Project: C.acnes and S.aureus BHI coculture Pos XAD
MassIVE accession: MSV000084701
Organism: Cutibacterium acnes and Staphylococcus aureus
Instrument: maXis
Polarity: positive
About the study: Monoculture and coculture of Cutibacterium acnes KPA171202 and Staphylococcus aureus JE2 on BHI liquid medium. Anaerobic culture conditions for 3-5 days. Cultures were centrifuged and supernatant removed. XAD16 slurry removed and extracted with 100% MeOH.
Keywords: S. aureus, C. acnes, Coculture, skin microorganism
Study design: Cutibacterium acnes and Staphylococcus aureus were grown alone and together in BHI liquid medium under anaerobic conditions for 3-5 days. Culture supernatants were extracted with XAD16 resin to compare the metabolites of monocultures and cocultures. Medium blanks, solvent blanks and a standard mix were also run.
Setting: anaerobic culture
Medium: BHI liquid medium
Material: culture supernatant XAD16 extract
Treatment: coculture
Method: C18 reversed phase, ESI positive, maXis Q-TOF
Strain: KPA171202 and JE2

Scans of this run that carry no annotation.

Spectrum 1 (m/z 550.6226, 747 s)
(158.954,51) | (175.033,72) | (195.025,65) | (198.993,53) | (209.024,54) | (210.050,58) | (225.037,51) | (247.094,51) | (291.103,57) | (298.346,200) | (309.063,59) | (432.127,55) | (507.284,64) | (548.231,66) | (550.627,999)

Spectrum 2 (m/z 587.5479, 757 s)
(131.009,47) | (175.035,132) | (204.972,46) | (214.021,56) | (261.079,57) | (324.136,47) | (361.112,59) | (587.547,999)

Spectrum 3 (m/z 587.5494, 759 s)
(175.034,86) | (176.063,77) | (207.017,66) | (221.115,54) | (226.087,56) | (251.031,54) | (323.068,52) | (323.195,54) | (403.266,61) | (427.189,56) | (587.548,999)

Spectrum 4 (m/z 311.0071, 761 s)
(132.989,74) | (173.013,61) | (175.034,999) | (176.034,162) | (176.062,123) | (177.053,76) | (187.094,72) | (256.114,67) | (265.128,59) | (266.136,106) | (268.302,106) | (279.057,55) | (309.136,66) | (309.161,114) | (309.311,60)

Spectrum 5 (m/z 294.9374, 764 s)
(125.070,163) | (126.073,50) | (131.007,83) | (136.065,50) | (137.074,50) | (145.081,46) | (158.963,50) | (161.022,110) | (164.107,48) | (184.966,54) | (216.006,102) | (219.111,49) | (221.168,312) | (223.228,49) | (247.966,71) | (248.159,68) | (249.158,999) | (250.159,167) | (251.034,71) | (251.132,65) | (293.144,46) | (293.198,46)

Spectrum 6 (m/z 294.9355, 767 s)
(125.069,45) | (133.973,44) | (137.068,93) | (158.961,69) | (164.988,45) | (167.071,44) | (211.034,42) | (221.163,84) | (222.212,45) | (247.146,85) | (249.156,999) | (250.157,115) | (293.041,66) | (293.129,43) | (293.173,76) | (293.204,56)

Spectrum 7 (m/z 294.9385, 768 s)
(96.089,60) | (125.065,46) | (127.080,46) | (131.006,79) | (132.986,44) | (137.041,46) | (137.071,67) | (145.080,54) | (158.960,60) | (164.997,90) | (165.103,49) | (190.942,45) | (193.133,55) | (195.094,54) | (195.127,44) | (216.001,110) | (221.135,53) | (221.166,151) | (222.166,46) | (227.026,42) | (237.110,69) | (248.147,63) | (249.158,999) | (250.160,128) | (293.202,63)

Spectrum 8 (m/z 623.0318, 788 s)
(125.991,49) | (287.947,56) | (289.941,67) | (290.926,54) | (291.940,41) | (329.952,46) | (331.952,131) | (351.959,95) | (353.955,70) | (373.964,47) | (393.970,226) | (395.964,74) | (411.983,41) | (413.976,144) | (415.968,117) | (455.986,221) | (457.984,76) | (475.993,205) | (477.988,306) | (540.005,975) | (541.012,110) | (558.015,374) | (559.021,41) | (623.031,999)

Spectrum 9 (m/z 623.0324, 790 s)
(125.990,47) | (274.928,40) | (287.949,43) | (289.943,79) | (290.926,49) | (291.940,37) | (329.955,47) | (331.952,98) | (351.964,102) | (353.951,42) | (373.964,43) | (393.968,210) | (395.966,39) | (413.974,117) | (415.973,131) | (455.987,197) | (457.985,66) | (475.996,175) | (477.990,392) | (540.006,919) | (541.010,111) | (558.020,305) | (623.032,999)

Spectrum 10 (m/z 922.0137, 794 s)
(121.029,64) | (147.043,45) | (150.052,48) | (170.044,47) | (182.043,65) | (190.091,45) | (197.035,44) | (217.116,56) | (229.153,43) | (230.115,46) | (274.090,155) | (292.105,47) | (320.181,51) | (350.167,49) | (366.135,49) | (405.210,46) | (570.042,49) | (622.028,70) | (637.246,44) | (643.748,47) | (677.400,46) | (680.273,49) | (683.511,48) | (697.274,56) | (712.005,44) | (764.692,51) | (895.452,55) | (922.007,999)

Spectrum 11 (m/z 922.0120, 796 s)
(96.045,50) | (169.097,54) | (186.074,58) | (186.118,54) | (197.038,50) | (204.084,77) | (213.165,66) | (229.152,62) | (230.109,76) | (244.131,71) | (262.140,50) | (274.090,110) | (366.126,62) | (560.332,55) | (609.259,65) | (622.020,71) | (650.688,55) | (674.463,69) | (692.288,70) | (693.596,53) | (713.964,52) | (724.319,54) | (744.460,60) | (765.447,54) | (783.730,51) | (803.520,56) | (889.625,56) | (922.009,999)

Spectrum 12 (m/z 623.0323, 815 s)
(287.945,52) | (289.942,65) | (290.926,53) | (329.958,41) | (331.954,126) | (333.948,45) | (349.964,40) | (351.960,81) | (352.943,45) | (353.956,58) | (393.971,230) | (413.978,175) | (415.972,147) | (455.987,200) | (457.981,73) | (475.992,245) | (477.990,397) | (478.987,56) | (540.006,995) | (541.009,132) | (558.017,349) | (623.032,999)

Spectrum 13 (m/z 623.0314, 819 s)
(204.971,45) | (274.932,40) | (287.946,43) | (289.943,81) | (290.929,42) | (291.937,48) | (331.953,115) | (351.959,77) | (353.955,53) | (393.970,217) | (395.968,53) | (413.978,162) | (415.972,136) | (455.988,232) | (457.983,61) | (475.993,246) | (477.989,430) | (478.991,51) | (540.007,998) | (541.009,132) | (558.018,335) | (623.033,999)

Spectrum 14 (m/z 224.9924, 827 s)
(94.989,46) | (105.054,46) | (112.961,53) | (112.999,999) | (113.970,48) | (115.004,48) | (116.963,46) | (131.975,62) | (139.110,46) | (160.977,113) | (181.944,58) | (184.936,51) | (188.924,114) | (189.003,53) | (198.943,112) | (202.940,107) | (203.918,83)
